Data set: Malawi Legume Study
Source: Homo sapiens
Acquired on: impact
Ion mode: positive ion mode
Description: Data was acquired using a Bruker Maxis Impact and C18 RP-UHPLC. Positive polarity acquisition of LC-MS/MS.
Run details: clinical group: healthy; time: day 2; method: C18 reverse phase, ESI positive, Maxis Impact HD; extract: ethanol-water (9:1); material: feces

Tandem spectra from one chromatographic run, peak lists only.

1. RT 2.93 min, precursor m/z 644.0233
644.014;1.00, 149.061;0.22, 602.019;0.20, 431.032;0.11, 500.612;0.10, 280.959;0.09, 89.059;0.09, 327.153;0.09
337.097;0.08, 371.241;0.08, 125.021;0.08, 215.127;0.08, 276.012;0.08, 432.907;0.08, 305.137;0.07, 326.882;0.07
331.081;0.07, 574.060;0.07

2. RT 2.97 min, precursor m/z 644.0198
602.025;1.00, 641.005;0.64, 327.151;0.58, 257.141;0.46, 488.560;0.43, 579.521;0.43, 605.042;0.43, 230.155;0.42
89.057;0.41, 487.169;0.41, 149.053;0.39, 464.156;0.39, 415.101;0.38, 641.476;0.38, 189.085;0.36, 273.012;0.36
429.157;0.35, 546.413;0.35

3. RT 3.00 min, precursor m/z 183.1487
156.137;1.00, 183.147;0.59, 157.141;0.11, 113.962;0.09, 159.968;0.07, 143.996;0.05, 156.094;0.05, 169.024;0.04
97.047;0.04, 168.047;0.03, 171.067;0.03, 74.950;0.03, 125.046;0.03, 97.993;0.03, 122.058;0.02, 161.020;0.02
127.013;0.02, 137.059;0.02

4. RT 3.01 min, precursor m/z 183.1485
156.139;1.00, 183.147;0.50, 159.967;0.13, 161.101;0.10, 85.063;0.08, 157.140;0.07, 97.967;0.05, 133.035;0.05
95.064;0.04, 153.000;0.03, 179.111;0.03, 77.006;0.03, 83.048;0.03, 85.029;0.02, 141.954;0.02, 113.965;0.02
179.976;0.02

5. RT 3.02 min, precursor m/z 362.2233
163.076;1.00, 164.080;0.44, 105.030;0.25, 243.115;0.20, 250.099;0.15, 308.018;0.14, 261.998;0.14, 257.226;0.13
80.055;0.13, 266.990;0.13, 132.100;0.13, 178.125;0.12, 345.108;0.12, 179.084;0.12, 232.010;0.12, 273.049;0.12
133.077;0.11, 89.057;0.11

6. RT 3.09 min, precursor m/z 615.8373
246.918;1.00, 247.932;0.50, 245.934;0.48, 274.933;0.48, 475.993;0.46, 243.941;0.45, 212.916;0.40, 311.952;0.39
393.967;0.38, 267.944;0.34, 168.004;0.32, 331.954;0.32, 558.019;0.31, 540.003;0.29, 270.919;0.29, 478.000;0.28
229.148;0.28, 351.960;0.25

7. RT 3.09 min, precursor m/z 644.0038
644.008;1.00, 149.064;0.13, 290.943;0.08, 435.019;0.07, 445.030;0.07, 484.581;0.07, 602.019;0.07, 425.103;0.07
511.449;0.07, 190.911;0.07, 337.107;0.07, 267.050;0.07, 517.972;0.07, 572.736;0.07, 460.980;0.07, 331.098;0.06
372.067;0.06, 352.949;0.06

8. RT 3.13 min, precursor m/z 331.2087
149.059;1.00, 331.209;0.54, 105.033;0.10, 150.063;0.08, 329.195;0.05, 287.114;0.02

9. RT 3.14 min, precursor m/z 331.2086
149.059;1.00, 331.208;0.64, 150.066;0.05, 105.032;0.04, 329.194;0.04, 150.043;0.03

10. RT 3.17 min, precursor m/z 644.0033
644.011;1.00, 596.542;0.17, 499.157;0.16, 393.969;0.16, 641.361;0.14, 221.095;0.13, 267.043;0.11, 192.069;0.10
236.140;0.10, 641.014;0.10, 164.070;0.10, 268.001;0.10, 253.010;0.10, 509.205;0.10, 471.696;0.09, 505.815;0.09
149.061;0.09, 375.971;0.09

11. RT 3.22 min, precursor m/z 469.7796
133.086;1.00, 461.264;0.75, 298.170;0.71, 188.108;0.62, 89.063;0.59, 254.139;0.57, 400.455;0.44, 461.769;0.42
333.169;0.40, 337.102;0.35, 468.216;0.35, 319.886;0.34, 188.997;0.33, 306.145;0.33, 342.156;0.33, 166.090;0.30
353.112;0.30, 322.060;0.29

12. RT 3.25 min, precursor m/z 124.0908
107.060;1.00, 81.071;0.79

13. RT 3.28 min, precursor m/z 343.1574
163.075;1.00, 105.033;0.27, 164.081;0.14, 341.161;0.13, 95.044;0.06, 325.144;0.05, 262.023;0.05, 217.943;0.04
255.016;0.04, 177.018;0.04, 167.088;0.04, 243.972;0.04, 123.045;0.04, 259.082;0.03, 341.283;0.03, 255.087;0.03
196.959;0.03, 247.085;0.03

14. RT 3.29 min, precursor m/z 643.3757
415.253;1.00, 508.273;0.94, 526.296;0.54, 334.080;0.45, 317.173;0.37, 329.158;0.36, 578.460;0.35, 416.253;0.35
434.898;0.35, 560.752;0.35, 186.970;0.33, 641.363;0.32, 331.220;0.31, 583.308;0.31, 133.083;0.30, 364.870;0.28
409.226;0.28, 558.037;0.28

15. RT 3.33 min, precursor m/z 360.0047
163.074;1.00, 164.079;0.10, 106.034;0.10, 105.032;0.09, 339.220;0.09, 168.905;0.09, 224.062;0.09, 307.110;0.09
163.023;0.08, 238.966;0.08, 113.022;0.08, 148.050;0.08, 280.054;0.08, 344.171;0.08, 198.010;0.07, 289.973;0.07
203.148;0.07, 263.076;0.07

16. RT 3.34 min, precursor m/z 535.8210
133.086;1.00, 89.057;0.60, 527.300;0.46, 527.812;0.40, 210.110;0.37, 533.348;0.31, 524.819;0.30, 144.075;0.29
177.112;0.29, 525.329;0.27, 535.814;0.27, 419.203;0.26, 337.107;0.26, 367.016;0.26, 339.118;0.23, 117.001;0.21
161.063;0.20, 492.233;0.20

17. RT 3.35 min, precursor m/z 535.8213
527.801;1.00, 337.107;0.89, 133.086;0.82, 276.153;0.72, 177.110;0.68, 527.310;0.65, 197.012;0.64, 144.077;0.60
487.533;0.55, 232.133;0.53, 254.139;0.51, 487.564;0.49, 535.816;0.45, 89.061;0.42, 188.102;0.42, 378.135;0.42
422.864;0.38, 211.115;0.36

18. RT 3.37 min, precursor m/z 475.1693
299.140;1.00, 475.169;0.44, 432.919;0.10, 330.940;0.09, 417.094;0.09, 155.099;0.09, 195.097;0.09, 201.091;0.09
271.143;0.08, 286.040;0.08, 295.159;0.08, 300.133;0.08, 172.076;0.08, 254.119;0.08, 132.073;0.07, 138.961;0.07
225.105;0.07, 281.164;0.07

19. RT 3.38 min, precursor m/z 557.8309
89.060;1.00, 557.835;0.82, 549.311;0.81, 177.110;0.68, 210.112;0.52, 549.812;0.45, 232.134;0.42, 276.152;0.41
132.091;0.37, 133.083;0.36, 337.116;0.33, 477.515;0.33, 349.007;0.32, 464.510;0.31, 168.105;0.29, 491.036;0.28
283.187;0.27, 267.046;0.26

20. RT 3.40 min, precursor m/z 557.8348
557.835;1.00, 337.101;0.83, 549.326;0.66, 549.831;0.60, 89.060;0.45, 276.153;0.38, 547.329;0.36, 133.088;0.32
144.074;0.29, 177.113;0.27, 117.091;0.26, 232.129;0.26, 313.666;0.25, 254.139;0.24, 243.151;0.23, 487.965;0.23
90.063;0.21, 119.055;0.21

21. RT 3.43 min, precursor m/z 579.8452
579.849;1.00, 254.141;0.47, 89.062;0.41, 133.086;0.34, 188.104;0.32, 337.103;0.29, 571.333;0.29, 569.347;0.26
298.168;0.23, 177.110;0.23, 221.136;0.20, 276.154;0.20, 435.091;0.18, 571.838;0.18, 115.079;0.17, 490.540;0.17
265.160;0.17, 199.122;0.16

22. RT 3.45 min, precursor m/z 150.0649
105.034;1.00, 150.063;0.67, 106.038;0.33, 131.999;0.33, 116.027;0.29, 98.968;0.12

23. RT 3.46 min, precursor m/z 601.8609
601.861;1.00, 133.084;0.71, 89.058;0.53, 591.374;0.32, 593.346;0.30, 598.313;0.30, 276.153;0.27, 117.095;0.27
594.350;0.27, 599.888;0.26, 593.829;0.24, 149.063;0.23, 177.110;0.23, 342.704;0.23, 154.944;0.22, 265.157;0.22
320.654;0.22, 188.092;0.21

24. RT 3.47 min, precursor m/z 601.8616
601.857;1.00, 177.116;0.50, 593.375;0.44, 133.084;0.39, 276.157;0.39, 188.109;0.36, 395.110;0.34, 594.347;0.34
593.853;0.32, 243.182;0.31, 593.345;0.30, 439.721;0.30, 89.062;0.25, 599.399;0.25, 572.065;0.25, 166.091;0.24
254.142;0.23, 291.163;0.23

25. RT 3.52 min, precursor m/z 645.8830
337.106;1.00, 644.012;0.41, 645.885;0.26, 133.084;0.24, 643.924;0.17, 337.073;0.14, 637.372;0.14, 89.061;0.14
643.404;0.11, 149.057;0.10, 634.917;0.07, 177.112;0.06, 626.382;0.06, 331.162;0.06, 333.002;0.06, 230.161;0.06
144.077;0.06, 194.986;0.06

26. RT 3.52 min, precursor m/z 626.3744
623.033;1.00, 624.034;0.22, 541.016;0.11, 622.035;0.08, 331.953;0.06, 177.111;0.05, 245.938;0.04, 478.995;0.04
539.998;0.03, 456.991;0.03, 622.917;0.03, 269.938;0.03, 289.944;0.03, 212.913;0.03, 219.123;0.03, 351.960;0.03
247.931;0.03, 291.931;0.03

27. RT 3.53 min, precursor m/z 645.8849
337.105;1.00, 644.006;0.30, 645.889;0.19, 177.110;0.12, 133.079;0.11, 643.402;0.10, 637.373;0.08, 89.065;0.08
254.139;0.06, 197.025;0.05, 265.157;0.04, 407.756;0.04, 451.072;0.04, 245.073;0.04, 254.018;0.04, 523.098;0.04
203.128;0.04, 422.442;0.04

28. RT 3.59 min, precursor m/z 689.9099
689.913;1.00, 681.391;0.22, 687.430;0.21, 133.087;0.18, 177.111;0.17, 687.945;0.17, 166.093;0.14, 136.076;0.12
688.314;0.12, 659.037;0.10, 132.081;0.09, 494.853;0.09, 560.951;0.09, 206.081;0.09, 298.085;0.09, 405.040;0.09
518.966;0.09, 420.978;0.09

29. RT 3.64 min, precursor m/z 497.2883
166.087;1.00, 210.114;0.86, 89.058;0.71, 188.109;0.48, 265.148;0.37, 133.090;0.36, 283.025;0.31, 276.152;0.30
210.087;0.27, 259.121;0.25, 478.255;0.25, 144.076;0.25, 188.080;0.23, 301.028;0.22, 177.108;0.22, 389.088;0.22
417.994;0.22, 267.084;0.21

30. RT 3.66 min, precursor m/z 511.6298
89.060;1.00, 188.102;0.81, 133.085;0.62, 210.116;0.55, 505.951;0.49, 175.098;0.44, 166.081;0.42, 177.109;0.41
265.152;0.39, 221.137;0.39, 506.298;0.36, 235.795;0.35, 155.098;0.29, 250.803;0.28, 179.113;0.27, 144.076;0.25
263.816;0.24, 232.134;0.23
